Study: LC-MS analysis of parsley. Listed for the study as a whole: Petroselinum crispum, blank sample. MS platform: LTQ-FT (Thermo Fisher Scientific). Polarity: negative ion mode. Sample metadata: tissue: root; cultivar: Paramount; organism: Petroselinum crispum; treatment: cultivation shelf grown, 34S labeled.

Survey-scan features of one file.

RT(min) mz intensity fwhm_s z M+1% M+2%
43.88 203.0825 6.8e4 26 1 14 -
43.88 645.1673 2.9e4 19 1 29 -
43.88 827.2168 2.9e4 25 1 53 -
43.88 605.2358 1.5e4 15 - - -
43.88 614.1674 1.3e4 26 - - -
43.92 855.2105 2.0e4 15 1 45 -
43.96 203.0824 6.0e4 9 1 15 -
43.96 831.3196 5.1e4 18 1 42 13
43.96 1061.3910 3.2e4 17 1 62 17
43.96 803.2621 2.2e4 13 1 34 -
43.96 579.1357 1.9e4 18 1 24 -
43.96 465.1405 1.7e4 15 - - -
43.96 741.2151 1.4e4 15 1 40 -
43.96 727.2926 1.3e4 16 1 42 -
43.96 625.1411 1.2e4 13 - - -
44.03 763.2088 6.0e4 27 1 38 9
44.03 203.0828 5.1e4 16 - - -
44.03 843.2104 4.8e4 20 1 41 12
44.03 497.2242 1.5e4 16 - - -
44.03 1135.2810 1.4e4 20 1 85 -
44.03 547.1672 1.3e4 14 - - -
44.07 819.2469 1.3e4 16 - - -
44.11 569.2452 2.4e4 13 1 21 -
44.11 693.2033 1.3e4 18 1 37 -
44.14 543.1722 4.0e4 18 1 29 -
44.14 885.2931 2.0e4 22 1 39 18
44.14 695.1460 2.0e4 18 1 31 -
44.14 593.1511 1.9e4 16 1 29 -
44.14 951.2522 1.4e4 18 1 52 -
44.14 611.2554 1.3e4 11 - - -
44.18 761.2663 2.8e4 52 1 35 13
44.18 1001.2688 2.5e4 16 1 47 15
44.18 819.2925 2.3e4 13 1 39 -
44.18 547.1460 1.7e4 16 1 25 -
44.18 693.2503 1.4e4 25 1 39 -
44.18 691.1625 1.2e4 18 1 31 -
44.22 771.1988 7.5e4 13 1 37 7
44.22 725.1928 1.4e4 13 1 49 -
44.22 565.2292 1.2e4 23 1 27 -
44.26 565.1928 2.6e4 18 1 31 -
44.26 481.2292 1.9e4 18 1 25 -
44.26 549.2191 1.4e4 16 1 24 -
44.26 435.1872 1.4e4 15 - - -
44.29 687.2287 4.2e4 18 1 34 -
44.29 595.0036 3.9e4 38 1 22 -
44.29 559.1668 3.0e4 22 1 26 -
44.29 603.1567 2.9e4 20 1 29 -
44.29 415.0882 2.4e4 22 1 18 -
44.29 593.2088 2.0e4 13 - - -
44.29 613.2500 1.9e4 13 1 37 -
44.29 419.1922 1.6e4 29 - - -
44.29 817.3135 1.4e4 11 - - -
44.33 475.1820 3.2e4 18 1 24 -
44.33 181.0717 1.5e4 72 - - -
44.37 387.1660 4.1e4 15 1 20 -
44.37 548.1246 1.3e4 18 - - -
44.37 817.2197 1.2e4 15 - - -
44.40 433.1705 1.6e4 24 1 21 -
44.40 615.1928 1.5e4 20 - - -
44.44 549.2554 6.3e4 16 1 26 -
44.44 687.2139 1.9e4 18 1 33 22
44.44 683.1826 1.4e4 18 1 37 -
44.48 599.1982 3.9e4 16 1 32 -
44.48 903.2933 1.4e4 16 1 53 -
44.51 475.0352 4.9e4 27 1 20 -
44.51 661.2708 3.1e4 18 1 26 -
44.51 727.1983 2.8e4 20 1 40 -
44.51 819.2349 1.9e4 35 1 39 -
44.51 549.2919 1.4e4 14 - - -
44.55 585.1824 3.8e4 20 1 23 -
44.55 514.1201 2.5e4 18 1 21 -
44.55 593.2814 1.7e4 57 1 29 -
44.55 613.2136 1.5e4 17 1 29 -
44.59 705.2242 3.1e4 13 1 36 -
44.59 659.2188 1.3e4 17 - - -
44.63 509.1301 3.5e4 19 1 26 -
44.63 487.1821 3.4e4 17 1 26 -
44.63 441.1976 2.4e4 15 1 22 -
44.63 621.1823 2.2e4 22 1 34 -
44.63 417.1766 2.0e4 30 1 26 -
44.63 821.2872 1.7e4 21 1 51 -
44.66 397.1139 1.7e4 19 1 18 -
44.66 565.1035 1.4e4 23 1 25 -
44.70 576.1444 3.1e4 46 - - -
44.70 641.2084 1.7e4 19 1 39 -
44.70 1059.3371 1.6e4 17 1 48 33
44.70 741.1882 1.4e4 15 1 32 -
44.73 565.1564 5.3e4 15 1 26 -
44.73 1013.3309 1.8e4 15 1 53 -
44.77 431.0984 3.6e4 15 1 21 -
44.77 611.1617 3.4e4 17 1 35 -
44.77 453.1402 1.6e4 15 - - -
44.80 591.0826 6.3e4 25 1 25 5
44.80 593.2087 3.3e4 17 1 29 -
44.80 687.2505 2.1e4 19 1 32 -
44.80 641.2451 2.0e4 17 1 43 -
44.80 833.2877 1.8e4 19 1 39 -
44.83 549.2556 3.6e4 17 1 28 -
44.83 781.2300 3.1e4 14 1 37 10
44.83 549.2192 3.1e4 33 1 28 -
44.83 567.1722 1.4e4 16 - - -
44.83 707.2302 1.3e4 17 1 32 -
44.83 665.3029 1.2e4 14 1 35 -
44.87 863.3196 5.1e4 14 1 40 13
44.87 431.1560 4.6e4 18 1 17 -
44.87 443.1924 3.3e4 14 1 26 -
44.87 755.2600 1.7e4 12 1 40 -
44.87 471.1508 1.6e4 15 - - -
44.87 497.2242 1.4e4 14 - - -
44.87 844.2801 1.2e4 12 - - -
44.87 551.2711 1.2e4 15 - - -
44.90 553.2293 2.2e4 14 1 33 -
44.90 494.1517 1.7e4 16 - - -
44.90 573.1830 1.6e4 21 - - -
44.90 525.1828 1.2e4 16 - - -
44.94 801.2618 3.5e4 33 1 39 -
44.97 823.1946 7.2e4 19 1 40 13
44.97 687.2292 4.5e4 33 1 41 10
44.97 479.1198 3.3e4 16 1 37 -
44.97 901.3000 2.6e4 15 1 46 -
44.97 643.2610 2.5e4 17 1 34 -
44.97 503.2139 1.3e4 12 - - -
45.01 705.1710 3.1e4 23 1 39 -
45.01 627.2298 1.5e4 19 - - -
45.01 705.1624 1.5e4 15 - - -
45.04 617.2089 4.9e4 19 1 31 -
45.04 515.1775 2.4e4 17 1 31 -
45.04 633.2406 2.1e4 15 1 23 -
45.04 907.3157 2.0e4 13 1 50 -
45.04 1365.3844 1.8e4 13 1 54 -
45.04 614.1509 1.5e4 17 - - -
45.04 181.0719 1.4e4 42 - - -
45.08 881.2364 7.2e4 17 1 49 12
45.08 661.1989 3.8e4 19 1 23 -
45.08 615.1932 2.8e4 19 1 27 -
45.08 1123.3751 1.3e4 15 1 48 -
45.08 141.0404 1.3e4 17 - - -
45.11 1099.3689 4.9e4 21 1 66 28
45.11 485.2243 3.5e4 13 1 25 -
45.11 1270.3435 2.6e4 21 - - -
45.11 939.2787 2.3e4 15 1 44 -
45.11 417.1768 1.8e4 21 - - -
45.11 1281.3408 1.3e4 17 1 65 -
45.15 573.2558 1.7e4 17 - - -
45.15 875.3200 1.6e4 11 1 52 -
45.15 1169.4180 1.5e4 11 1 51 -
45.18 453.1404 4.3e4 12 - - -
45.18 463.2187 2.2e4 10 - - -
45.18 419.1924 2.2e4 19 - - -
45.18 565.1931 2.1e4 17 1 35 -
45.18 601.2147 1.6e4 19 - - -
45.22 617.2242 2.9e4 17 1 37 -
45.22 635.1621 1.4e4 17 - - -
45.25 1033.2853 3.6e4 19 1 49 20
45.25 643.2241 1.9e4 19 - - -
45.25 579.1722 1.5e4 13 1 36 -
45.28 975.2434 6.4e4 19 1 44 -
45.28 1269.3412 4.0e4 23 - - -
45.28 566.1597 1.8e4 10 - - -
45.32 1143.3568 6.2e4 11 1 88 -
45.32 853.2498 4.5e4 9 2 123 -
45.32 916.2391 3.4e4 24 - - -
45.32 1139.2907 3.4e4 11 1 71 -
45.32 614.1826 3.4e4 13 - - -
45.32 995.3053 3.0e4 19 - - -
45.32 937.2984 2.8e4 6 - - -
45.32 625.2137 2.1e4 13 1 53 -
45.36 1135.3247 5.8e4 11 2 105 -
45.36 1411.8744 4.9e4 29 - - -
45.36 552.7586 4.1e4 32 - - -
45.36 563.1291 3.8e4 39 - - -
45.36 1148.3104 3.1e4 13 2 90 -
45.36 839.2161 2.9e4 15 - - -
45.36 345.4786 2.5e4 32 - - -
45.36 325.1538 2.4e4 30 - - -
45.36 1192.3169 1.7e4 11 - - -
45.39 519.2152 7.3e4 33 1 36 -
45.39 869.7215 6.0e4 32 - - -
45.39 677.0292 5.7e4 33 - - -
45.39 614.1724 5.4e4 15 - - -
45.39 690.9388 4.6e4 31 - - -
45.39 966.1343 3.7e4 32 - - -
45.39 1105.4897 3.0e4 34 - - -
45.39 841.1328 2.9e4 33 - - -
45.39 845.0876 2.8e4 33 - - -
45.39 909.3046 2.3e4 15 - - -
45.39 559.8878 2.2e4 33 - - -
45.39 516.2329 2.1e4 33 - - -
45.39 520.0914 2.1e4 35 - - -
45.39 564.2819 1.9e4 33 - - -
45.39 481.7810 1.9e4 32 - - -
45.39 1118.8814 1.8e4 33 - - -
45.39 921.2443 1.8e4 35 - - -
45.39 425.2000 1.8e4 29 - - -
45.39 845.1774 1.4e4 32 2 113 -
45.43 750.2119 7.6e4 32 - - -
45.43 967.4343 6.5e4 33 - - -
45.43 747.0936 5.7e4 33 - - -
45.43 610.5695 4.9e4 33 - - -
45.43 615.7990 3.6e4 33 - - -
45.43 653.1360 2.9e4 22 - - -
45.43 345.4702 2.6e4 31 - - -
45.43 517.3471 2.3e4 33 - - -
45.43 480.1723 2.3e4 32 - - -
45.43 368.5015 2.3e4 29 - - -
45.43 520.9708 2.1e4 33 - - -
45.43 325.1489 1.9e4 25 - - -
45.43 527.0743 1.9e4 32 - - -
45.43 996.3097 1.7e4 20 - - -
45.47 612.6505 7.5e4 33 - - -
45.47 981.3269 6.8e4 23 1 39 -
45.47 563.8394 4.6e4 35 - - -
45.47 1053.3489 4.5e4 18 1 38 -
45.47 1354.0218 3.5e4 32 - - -
45.47 1198.3134 3.2e4 29 2 130 -
45.47 1173.2187 3.2e4 11 1 43 -
45.47 751.7808 2.3e4 32 - - -
45.47 502.5041 2.3e4 33 - - -
45.47 345.4737 2.0e4 15 - - -
45.47 960.9691 2.0e4 30 - - -
45.47 859.2288 1.8e4 21 - - -
45.47 749.4301 1.7e4 33 - - -
45.47 612.3023 1.3e4 31 - - -
45.50 959.6864 5.9e4 32 - - -
45.50 610.1370 4.8e4 25 - - -
45.50 916.7410 4.4e4 22 2 72 -
45.50 614.1594 4.2e4 18 - - -
45.50 846.0820 4.1e4 33 - - -
45.50 839.1694 3.6e4 33 - - -
45.50 479.8520 3.3e4 35 - - -
45.50 613.6963 3.3e4 32 - - -
45.50 667.1515 3.1e4 30 1 42 -
45.50 480.4933 3.0e4 33 - - -
45.50 611.6085 1.9e4 33 - - -
45.50 750.9955 1.6e4 35 - - -
45.50 558.5830 1.6e4 29 - - -
45.50 451.0732 1.6e4 35 - - -
45.50 425.1917 1.3e4 11 - - -
45.54 1190.2829 4.8e4 30 1 70 -
45.54 614.1458 4.4e4 20 - - -
45.54 1127.2187 3.9e4 27 1 50 -
45.54 1315.3412 2.9e4 22 3 263 -
45.54 520.3426 2.8e4 33 - - -
45.54 520.7193 2.5e4 33 - - -
45.54 1256.3353 2.2e4 25 - - -
45.54 844.0957 2.2e4 31 - - -
45.54 502.4849 2.0e4 14 - - -
45.54 450.7908 1.9e4 37 - - -
45.54 449.3821 1.7e4 33 - - -
45.54 563.1529 1.5e4 42 - - -
45.54 954.5902 1.4e4 25 - - -
45.58 562.9565 7.5e4 33 - - -
45.58 609.1285 6.7e4 33 1 25 -
45.58 518.8405 3.7e4 33 - - -
45.58 671.9672 3.2e4 35 - - -
45.58 518.4665 3.0e4 35 - - -
45.58 450.5082 2.5e4 33 - - -
45.58 517.5955 2.1e4 32 - - -
45.58 564.7252 1.9e4 33 - - -
45.58 1412.3704 1.4e4 16 - - -
45.58 860.2351 1.4e4 14 - - -
45.58 609.1764 1.3e4 38 - - -
45.62 561.1989 5.6e4 33 - - -
45.62 979.3112 5.2e4 20 1 53 -
45.62 673.2255 4.4e4 32 - - -
45.62 481.1364 4.4e4 33 - - -
45.62 675.7565 4.4e4 33 - - -
45.62 552.7433 4.1e4 18 - - -
45.62 690.9258 4.0e4 29 - - -
45.62 482.1042 3.5e4 33 - - -
45.62 674.4887 3.5e4 32 - - -
45.62 1348.9407 3.1e4 38 - - -
45.62 560.7611 3.0e4 30 - - -
45.62 566.1485 2.9e4 38 - - -
45.62 483.0759 2.9e4 33 - - -
45.62 1343.9006 2.9e4 38 - - -
45.62 1127.3337 2.7e4 22 3 185 -
45.62 789.6277 2.7e4 22 - - -
45.62 562.5160 2.6e4 35 - - -
45.62 1110.1913 2.5e4 9 - - -
45.62 448.2612 2.0e4 32 - - -
45.62 516.7277 2.0e4 32 - - -
45.62 480.8146 2.0e4 32 - - -
45.62 449.9445 1.8e4 32 - - -
45.62 345.4652 1.7e4 20 - - -
45.62 1127.7205 1.5e4 27 - - -
45.62 657.2398 1.5e4 25 - - -
45.66 562.0763 6.6e4 35 - - -
45.66 516.9753 6.3e4 35 - - -
45.66 1120.6244 6.0e4 33 - - -
45.66 748.6495 5.9e4 32 - - -
45.66 1124.1283 5.7e4 33 - - -
45.66 560.3241 5.1e4 33 - - -
45.66 1122.3739 4.4e4 33 - - -
45.66 552.7513 4.2e4 29 - - -
45.66 847.0789 4.2e4 33 - - -
45.66 1125.8889 4.0e4 34 - - -
45.66 483.7259 3.8e4 33 - - -
45.66 1409.3013 3.4e4 16 - - -
45.66 519.5905 3.0e4 32 - - -
45.66 847.7231 3.0e4 29 - - -
45.66 1381.8462 2.9e4 34 - - -
45.66 559.4523 2.9e4 35 - - -
45.66 561.6372 2.7e4 32 - - -
45.66 518.0927 2.6e4 35 - - -
45.66 345.4739 2.4e4 14 - - -
45.66 840.1503 2.4e4 33 - - -
45.66 1129.4252 2.0e4 32 - - -
45.66 745.5443 2.0e4 32 - - -
45.66 991.2411 1.9e4 12 - - -
45.66 263.2197 1.7e4 29 - - -
45.66 1128.3383 1.5e4 25 - - -
45.66 609.1101 1.5e4 27 - - -
45.66 276.3790 1.3e4 20 - - -
45.69 690.9470 3.7e4 21 - - -
45.69 368.5056 2.9e4 9 - - -
45.69 1185.2905 1.5e4 9 - - -
45.69 891.2934 1.3e4 9 - - -
45.73 1059.2843 5.8e4 15 2 111 -
45.73 1341.3584 3.1e4 11 1 79 -
45.73 693.1739 1.2e4 13 - - -
45.77 1135.8271 5.4e4 13 - - -
45.77 1143.3596 4.0e4 13 1 52 -
45.77 614.1661 3.9e4 16 - - -
45.77 853.2492 3.7e4 17 2 103 -
45.77 609.1627 3.0e4 40 - - -
45.77 121.8313 2.0e4 18 - - -
45.77 609.1699 1.4e4 42 - - -
45.81 625.2135 7.3e4 15 1 31 -
45.81 609.1579 4.4e4 42 - - -
45.81 855.2574 3.2e4 13 1 38 -
45.81 489.1980 3.1e4 20 - - -
45.81 1093.2502 2.8e4 11 1 57 -
45.81 1007.3421 2.6e4 11 - - -
45.81 781.2202 1.7e4 18 - - -
45.81 609.1189 1.5e4 28 - - -
45.84 383.1350 7.2e4 20 1 17 -
45.84 429.1404 7.0e4 18 1 19 -
45.84 529.0993 2.6e4 13 1 50 -
45.84 1175.3475 2.1e4 11 1 65 -
45.84 983.3425 1.4e4 18 - - -
45.87 427.1248 3.4e4 18 - - -
45.87 614.1498 2.0e4 24 - - -
45.87 801.2621 1.7e4 14 - - -
45.87 552.7356 1.5e4 33 - - -
45.87 677.1335 1.4e4 36 - - -
45.91 607.2972 3.5e4 12 1 28 -
45.91 829.2568 1.9e4 26 1 42 -
45.91 565.1931 1.9e4 18 - - -
45.91 690.9093 1.5e4 18 - - -
45.91 655.2454 1.5e4 14 - - -
45.91 675.2145 1.4e4 20 - - -
45.91 781.1843 1.3e4 16 - - -
45.95 791.2777 2.0e4 12 - - -
46.00 413.1453 3.8e4 16 1 28 -
46.00 1142.2979 2.9e4 12 2 133 -
46.00 459.1510 2.4e4 18 1 27 -
46.00 577.2871 1.6e4 24 - - -
46.00 681.0041 1.4e4 22 - - -
46.03 860.2208 7.4e4 14 2 89 -
46.03 457.1351 1.4e4 20 - - -
46.03 717.2397 1.4e4 16 - - -
46.07 1051.2974 4.9e4 11 1 51 21
46.07 1069.3588 3.3e4 15 1 64 30
46.07 445.2082 1.9e4 15 - - -
46.07 549.2195 1.4e4 18 - - -
46.10 593.2090 7.1e4 15 1 26 -
46.10 1172.3090 3.6e4 13 2 104 -
46.10 1157.8046 3.0e4 13 1 39 -
46.10 1223.2898 2.3e4 15 1 56 38
46.10 1157.2549 1.4e4 17 1 55 -
46.10 614.1718 1.3e4 13 - - -
46.10 589.2507 1.3e4 17 - - -
46.14 1297.4433 7.0e4 11 1 60 27
46.14 727.1725 5.8e4 17 1 30 -
46.14 629.1283 3.1e4 21 1 40 31
46.14 1250.3078 1.8e4 11 1 66 -
46.14 565.1565 1.4e4 15 - - -
46.18 1281.3908 4.1e4 13 1 68 23
46.18 601.1777 3.1e4 17 - - -
46.18 640.1456 1.8e4 11 - - -
46.21 883.2420 6.1e4 15 1 47 10
46.21 619.1668 2.8e4 21 1 27 -
46.21 873.2997 1.9e4 34 - - -
46.21 877.2414 1.8e4 13 - - -
46.24 507.2087 3.0e4 26 1 29 -
46.24 695.2189 2.6e4 13 1 28 -
46.24 601.2299 1.6e4 15 - - -
46.28 727.2239 3.3e4 17 1 39 -
46.32 489.1979 5.0e4 14 1 28 -
46.32 1081.3592 2.9e4 12 1 54 51
46.32 497.2241 2.0e4 12 - - -
46.32 605.1878 1.7e4 17 1 44 -
46.32 571.1674 1.4e4 19 - - -
46.35 853.2321 2.5e4 19 1 54 -
46.35 891.1832 2.0e4 17 1 44 -
46.35 1053.3486 1.6e4 10 1 56 -
46.35 485.1667 1.6e4 12 - - -
46.35 389.1243 1.4e4 14 - - -
46.35 875.2621 1.2e4 21 - - -
